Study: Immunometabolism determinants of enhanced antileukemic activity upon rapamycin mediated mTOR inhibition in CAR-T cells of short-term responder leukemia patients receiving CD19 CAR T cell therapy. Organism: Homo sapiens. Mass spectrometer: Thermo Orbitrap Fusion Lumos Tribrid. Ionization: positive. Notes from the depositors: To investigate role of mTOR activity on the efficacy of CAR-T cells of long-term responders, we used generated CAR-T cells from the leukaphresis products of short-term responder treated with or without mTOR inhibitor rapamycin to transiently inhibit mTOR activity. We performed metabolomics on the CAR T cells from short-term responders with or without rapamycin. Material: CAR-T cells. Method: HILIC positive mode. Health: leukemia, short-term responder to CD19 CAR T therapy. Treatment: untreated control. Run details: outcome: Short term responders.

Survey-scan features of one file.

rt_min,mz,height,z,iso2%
5.51,268.104,3.2e5,-,-
5.51,185.959,3.1e5,-,-
5.51,104.992,2.7e5,-,-
5.51,583.508,2.7e5,-,-
5.51,187.957,1.2e5,-,-
5.51,168.138,1.2e5,-,-
5.52,184.073,6.2e5,-,-
5.52,103.134,1.4e5,-,-
5.52,94.065,1.4e5,-,-
5.52,740.557,1.1e5,-,-
5.52,394.353,1.6e5,-,-
5.53,605.550,1.4e5,-,-
5.54,722.511,3.4e5,-,-
5.54,139.075,1.5e5,-,-
5.54,254.175,1.3e5,-,-
5.54,159.028,1.3e5,-,-
5.55,773.588,4.6e5,-,-
5.55,99.044,1.2e5,-,-
5.56,429.088,1.2e5,-,-
5.56,783.609,1.2e5,-,-
5.57,107.060,1.9e5,-,-
5.58,81.045,8.0e5,-,-
5.58,101.107,5.1e5,-,-
5.58,302.306,2.2e5,-,-
5.59,111.055,7.2e5,-,-
5.60,772.584,8.7e5,-,-
5.60,100.076,6.5e5,-,-
5.60,84.064,1.9e5,-,-
5.60,165.091,1.3e5,-,-
5.61,755.577,4.0e5,1,-
5.61,118.123,3.9e5,-,-
5.61,756.553,3.5e5,-,-
5.61,230.248,1.8e5,-,-
5.61,782.605,1.8e5,-,-
5.61,445.120,1.6e5,-,-
5.61,512.416,1.4e5,-,-
5.61,82.956,1.3e5,-,-
5.61,703.541,1.3e5,-,-
5.61,183.102,1.2e5,-,-
5.62,723.515,1.9e5,-,-
5.62,218.212,1.3e5,-,-
5.62,297.083,1.2e5,-,-
5.63,105.954,6.2e5,-,-
5.63,147.977,2.0e5,-,-
5.65,754.572,7.2e5,-,-
5.65,860.510,1.7e5,-,-
5.65,270.243,1.1e5,-,-
5.65,97.076,6.7e5,-,-
5.65,159.028,2.8e5,-,-
5.65,212.165,1.5e5,-,-
5.65,253.191,1.4e5,-,-
5.65,430.389,1.3e5,-,-
5.65,150.113,1.2e5,-,-
5.65,193.122,1.2e5,-,-
5.66,144.988,3.6e5,-,-
5.66,429.089,1.1e5,-,-
5.67,306.005,5.5e5,-,-
5.67,238.192,1.4e5,-,-
5.67,200.201,1.2e5,-,-
5.68,81.045,8.6e5,-,-
5.68,138.043,3.7e5,-,-
5.68,496.421,1.6e5,-,-
5.68,110.060,1.3e5,-,-
5.68,270.145,1.2e5,-,-
5.69,111.055,7.8e5,-,-
5.69,100.076,7.6e5,-,-
5.69,84.509,7.5e5,-,-
5.69,84.511,3.6e5,-,-
5.69,84.622,1.6e5,-,-
5.70,719.578,9.1e5,-,-
5.70,763.597,8.3e5,-,-
5.70,84.621,2.9e5,-,-
5.70,452.395,1.4e5,-,-
5.70,179.107,1.3e5,-,-
5.71,731.542,1.6e5,-,-
5.71,268.999,1.3e5,-,-
5.71,186.994,1.3e5,-,-
5.72,103.131,1.0e6,-,-
5.72,123.964,6.6e5,-,-
5.72,98.984,1.7e5,-,-
5.72,388.254,1.6e5,-,-
5.73,139.123,9.2e5,-,-
5.73,690.543,5.0e5,1,-
5.73,732.587,2.8e5,1,-
5.73,468.389,2.1e5,-,-
5.73,757.556,1.8e5,-,-
5.73,139.050,1.6e5,-,-
5.73,818.639,1.5e5,-,-
5.73,262.192,1.5e5,-,-
5.73,101.060,1.5e5,-,-
5.74,730.538,3.6e5,-,-
5.75,103.131,8.3e5,-,-
5.75,127.073,3.5e5,-,-
5.75,764.601,2.0e5,-,-
5.75,194.118,1.3e5,-,-
5.76,728.558,5.1e5,1,-
5.76,198.185,1.3e5,-,-
5.77,792.553,1.1e6,1,-
5.77,274.274,3.4e5,-,-
5.77,526.431,1.7e5,-,-
5.77,258.206,1.5e5,-,-
5.77,512.415,1.3e5,-,-
5.77,205.170,1.3e5,-,-
5.77,181.170,1.2e5,-,-
5.77,118.086,1.2e5,-,-
5.78,100.076,7.0e5,-,-
5.78,97.076,7.0e5,-,-
5.78,99.055,5.4e5,-,-
5.78,790.537,4.2e5,-,-
5.78,184.108,1.5e5,-,-
5.78,137.071,1.3e5,-,-
5.78,218.212,1.2e5,-,-
5.79,102.131,1.7e5,-,-
5.79,196.126,1.4e5,-,-
5.80,138.091,5.6e5,-,-
5.81,111.055,9.6e5,-,-
5.81,726.543,9.2e5,1,-
5.82,721.593,6.0e5,1,-
5.82,730.574,4.5e5,1,-
5.82,791.541,2.2e5,-,-
5.82,218.154,1.5e5,-,-
5.82,180.102,1.4e5,-,-
5.82,256.264,1.3e5,-,-
5.82,254.175,1.3e5,-,-
5.82,135.080,1.1e5,-,-
5.83,81.395,1.4e5,-,-
5.83,798.596,1.4e5,-,-
5.83,304.300,1.2e5,-,-
5.83,82.053,1.2e5,-,-
5.83,155.107,1.1e5,-,-
5.84,81.045,8.8e5,-,-
5.84,136.062,8.4e5,-,-
5.84,116.107,3.7e5,-,-
5.84,438.379,2.3e5,-,-
5.85,98.060,1.2e5,-,-
5.86,748.582,5.7e5,1,15
5.87,627.535,6.0e5,-,-
5.87,346.132,1.5e5,-,-
5.87,258.108,1.3e5,-,-
5.88,796.583,5.1e5,1,-
5.89,111.055,9.9e5,1,-
5.89,97.076,7.1e5,-,-
5.89,100.076,6.9e5,-,-
5.89,90.055,5.9e5,-,-
5.89,118.123,4.6e5,-,-
5.89,318.191,1.4e5,-,-
5.90,139.123,7.4e5,-,-
5.90,128.071,1.3e5,-,-
5.91,121.966,1.3e6,-,-
5.91,103.955,1.2e6,-,-
5.91,145.979,3.5e5,-,-
5.91,628.538,2.6e5,-,-
5.91,203.139,2.3e5,-,-
5.91,290.269,2.1e5,-,-
5.91,146.987,1.8e5,-,-
5.91,665.461,1.6e5,-,-
5.91,555.176,1.1e5,-,-
5.92,794.568,7.8e5,-,-
5.92,144.988,3.9e5,-,-
5.92,113.060,1.4e5,-,-
5.93,144.985,4.4e5,-,-
5.93,700.528,2.9e5,-,-
5.93,706.575,2.4e5,-,-
5.93,702.213,1.7e5,-,-
5.93,242.284,1.2e5,-,-
5.94,561.524,1.4e5,-,-
5.94,168.113,1.1e5,-,-
5.95,766.538,1.3e6,1,-
5.95,172.133,1.2e5,-,-
5.96,702.543,1.3e6,1,-
5.96,795.572,4.2e5,-,-
5.96,112.050,3.8e5,-,-
5.96,144.989,3.8e5,-,-
5.96,352.321,2.7e5,-,-
5.96,429.089,1.7e5,-,-
5.96,610.184,1.2e5,-,-
5.96,81.619,1.2e5,-,-
5.97,111.055,1.0e6,-,-
5.97,97.076,6.2e5,-,-
5.97,178.288,2.4e5,-,-
5.97,373.098,1.3e5,-,-
5.98,625.520,1.8e5,-,-
5.98,195.138,1.4e5,-,-
5.98,121.966,1.3e6,-,-
5.98,147.984,7.7e5,-,-
5.98,101.107,5.4e5,-,-
5.98,146.983,1.9e5,-,-
5.98,110.021,1.4e5,-,-
5.98,214.144,1.3e5,-,-
5.99,81.045,7.4e5,-,-
6.00,150.113,1.5e5,-,-
6.00,800.615,1.4e5,-,-
6.00,705.526,1.2e5,-,-
6.01,100.076,7.1e5,-,-
6.01,90.055,6.9e5,-,-
6.01,97.076,6.8e5,-,-
6.02,136.062,8.9e5,-,-
6.02,274.955,2.3e5,-,-
6.03,629.549,1.9e5,-,-
6.03,754.537,1.8e5,-,-
6.03,157.134,1.7e5,-,-
6.04,720.554,1.1e6,1,11
6.04,111.055,1.0e6,-,-
6.04,764.522,3.9e5,1,-
6.04,181.033,1.5e5,-,-
6.04,284.331,1.4e5,-,-
6.05,148.112,1.9e5,-,-
6.05,701.530,1.2e5,-,-
6.06,230.004,1.6e5,-,-
6.07,99.044,1.4e5,-,-
6.07,193.122,1.4e5,-,-
6.07,203.995,1.2e5,-,-
6.08,119.085,1.3e5,-,-
6.09,268.999,3.5e5,-,-
6.11,136.062,9.5e5,-,-
6.11,773.587,2.5e5,-,-
6.11,270.243,1.5e5,-,-
6.11,312.363,1.2e5,-,-
6.13,111.055,1.1e6,1,-
6.13,740.522,6.4e5,1,-
6.13,570.457,1.4e5,-,-
6.14,121.966,1.2e6,-,-
6.14,90.055,8.9e5,-,-
6.14,771.571,4.6e5,-,-
6.14,704.522,2.8e5,-,-
6.14,709.547,1.4e5,-,-
6.14,512.416,1.2e5,-,-
6.15,102.131,6.0e5,-,-
6.15,144.988,4.4e5,-,-
6.15,144.989,3.6e5,-,-
6.15,268.999,1.2e5,-,-
6.15,274.165,1.1e5,-,-
6.15,297.083,1.4e5,-,-
6.16,770.566,1.0e6,-,-
6.16,164.007,1.3e5,-,-
6.16,89.060,1.1e5,-,-
6.16,189.113,1.1e5,-,-
6.18,708.544,5.3e5,-,-
6.18,178.123,1.5e5,-,-
6.18,193.122,1.2e5,-,-
6.19,424.364,1.5e5,-,-
6.19,473.265,1.4e5,-,-
6.19,368.181,1.2e5,-,-
6.19,211.181,1.2e5,-,-
6.20,87.063,2.4e5,-,-
6.20,72.044,2.0e5,-,-
6.21,397.963,1.5e5,-,-
6.22,139.123,8.2e5,1,-
6.22,706.592,1.4e5,-,-
6.23,336.202,1.5e5,-,-
6.24,674.512,2.6e5,-,-
6.25,90.055,9.2e5,-,-
6.25,210.160,2.7e5,-,-
6.25,153.139,1.5e5,-,-
6.25,102.123,1.4e5,-,-
6.25,312.156,1.3e5,-,-
6.25,96.044,1.2e5,-,-
6.26,97.076,6.2e5,-,-
6.26,692.522,2.1e5,-,-
6.27,177.139,5.0e5,-,-
6.27,99.055,4.2e5,-,-
6.28,75.100,7.5e5,-,-
6.28,148.097,5.9e5,-,-
6.28,254.018,2.0e5,-,-
6.29,105.070,1.3e5,-,-
6.31,100.076,7.7e5,-,-
6.31,664.528,4.8e5,1,-
6.31,648.462,3.3e5,-,-
6.31,123.092,1.5e5,-,-
6.31,165.983,1.4e5,-,-
6.31,212.128,1.3e5,-,-
6.32,75.100,7.5e5,-,-
6.32,604.538,2.1e5,-,-
6.32,209.154,1.5e5,-,-
6.32,205.170,1.3e5,-,-
6.33,354.337,1.4e5,-,-
6.34,90.055,1.1e6,-,-
6.34,140.126,1.2e5,-,-
6.34,183.102,1.2e5,-,-
6.36,121.966,1.1e6,-,-
6.36,603.535,5.2e5,-,-
6.36,187.957,1.5e5,-,-
6.37,629.195,1.3e5,-,-
6.37,153.091,1.3e5,-,-
6.37,211.144,1.2e5,-,-
6.38,90.055,9.0e5,-,-
6.38,237.090,1.9e5,-,-
6.38,208.999,1.8e5,-,-
6.39,264.101,1.2e6,1,6
6.39,136.062,9.3e5,-,-
6.39,100.076,7.5e5,-,-
6.39,118.032,4.2e5,-,-
6.39,154.086,1.3e5,-,-
6.40,748.575,3.5e5,-,-
6.40,678.506,3.1e5,-,-
6.40,110.060,1.3e5,-,-
6.40,606.554,2.1e5,-,-
6.40,242.284,1.5e5,-,-
6.42,742.538,6.4e5,1,-
6.42,96.056,1.4e5,-,-
6.42,102.134,1.4e5,-,-
6.42,334.186,1.2e5,-,-
6.43,605.550,5.1e5,-,-
6.43,102.123,2.0e5,-,-
6.43,297.145,1.2e5,-,-
6.44,121.966,1.1e6,-,-
6.45,136.062,9.9e5,-,-
6.45,165.139,1.9e5,-,-
6.45,290.160,1.8e5,-,-
6.46,254.024,1.2e5,-,-
6.48,111.055,1.3e6,-,-
6.48,120.081,7.9e5,-,-
6.48,308.186,1.1e5,-,-
6.50,90.055,8.1e5,-,-
6.50,74.098,3.7e5,-,-
6.50,144.989,2.9e5,-,-
6.50,502.292,1.2e5,-,-
6.50,555.177,1.2e5,-,-
6.50,169.134,1.1e5,-,-
6.51,102.132,3.7e5,-,-
6.53,136.062,9.2e5,-,-
6.53,100.076,6.4e5,-,-
6.55,121.966,1.2e6,-,-
6.55,111.055,1.2e6,-,-
6.55,144.989,2.5e5,-,-
6.55,356.070,1.6e5,-,-
6.56,81.045,8.2e5,-,-
6.56,731.606,1.4e5,-,-
6.56,299.062,1.3e5,-,-
6.57,90.055,7.8e5,-,-
6.57,346.132,1.9e5,-,-
6.57,578.522,1.9e5,-,-
6.57,312.156,1.2e5,-,-
6.58,136.062,8.9e5,-,-
6.58,128.082,1.2e5,-,-
6.59,159.076,7.7e5,-,-
6.59,73.076,1.2e5,-,-
6.60,111.055,1.3e6,-,-
6.60,120.081,1.1e6,-,-
6.60,211.997,1.2e5,-,-
6.60,89.060,1.2e5,-,-
6.61,139.123,8.0e5,-,-
6.61,102.131,6.5e5,-,-
6.62,75.100,1.0e6,-,-
6.62,162.066,2.4e5,-,-
6.63,716.522,4.2e5,-,-
6.63,74.098,3.8e5,-,-
6.63,111.055,1.4e6,-,-
6.63,169.966,1.2e5,-,-
6.63,198.185,1.1e5,-,-
6.64,577.519,3.6e5,-,-
6.65,717.525,1.7e5,-,-
6.65,128.107,1.7e5,-,-
6.66,121.966,9.4e5,-,-
6.67,719.541,7.4e5,-,-
6.67,81.045,7.0e5,-,-
6.67,153.102,1.3e5,-,-
6.68,75.100,1.0e6,-,-
6.68,102.122,1.7e5,-,-
6.69,120.081,1.3e6,-,-
6.69,178.071,1.2e6,-,-
6.70,136.062,8.2e5,-,-
6.71,81.045,6.9e5,-,-
6.71,100.076,6.3e5,-,-
6.71,88.112,3.3e5,-,-
6.71,531.408,1.7e5,-,-
6.72,111.055,1.3e6,-,-
6.72,290.106,1.3e5,-,-
6.73,97.076,5.9e5,-,-
6.73,270.145,1.9e5,-,-
6.73,168.983,1.8e5,-,-
6.73,104.134,1.3e5,-,-
6.75,118.123,9.4e5,-,-
6.75,512.415,1.3e5,-,-
6.76,105.954,5.3e5,-,-
6.77,103.955,1.1e6,-,-
6.77,84.044,1.6e5,-,-
6.77,146.987,1.5e5,-,-
6.77,268.998,1.2e5,-,-
6.78,736.542,1.4e5,-,-
6.78,253.118,1.4e5,-,-
6.79,74.098,4.4e5,-,-
6.80,121.966,1.1e6,-,-
6.80,144.989,3.0e5,-,-
6.81,146.983,1.3e5,-,-
6.82,136.062,8.0e5,1,-
6.82,691.510,1.4e5,-,-
6.83,144.985,2.4e5,-,-
6.83,430.389,1.2e5,-,-
6.83,212.991,1.1e5,-,-
6.84,139.123,7.6e5,-,-
6.85,102.091,3.7e5,-,-
6.85,312.156,1.4e5,-,-
6.85,110.021,1.1e5,-,-
6.85,154.086,1.1e5,-,-
6.86,647.459,6.7e5,-,-
6.86,109.065,1.4e5,-,-
6.87,94.065,1.4e5,-,-
6.87,137.071,1.3e5,-,-
6.87,131.118,1.3e5,-,-
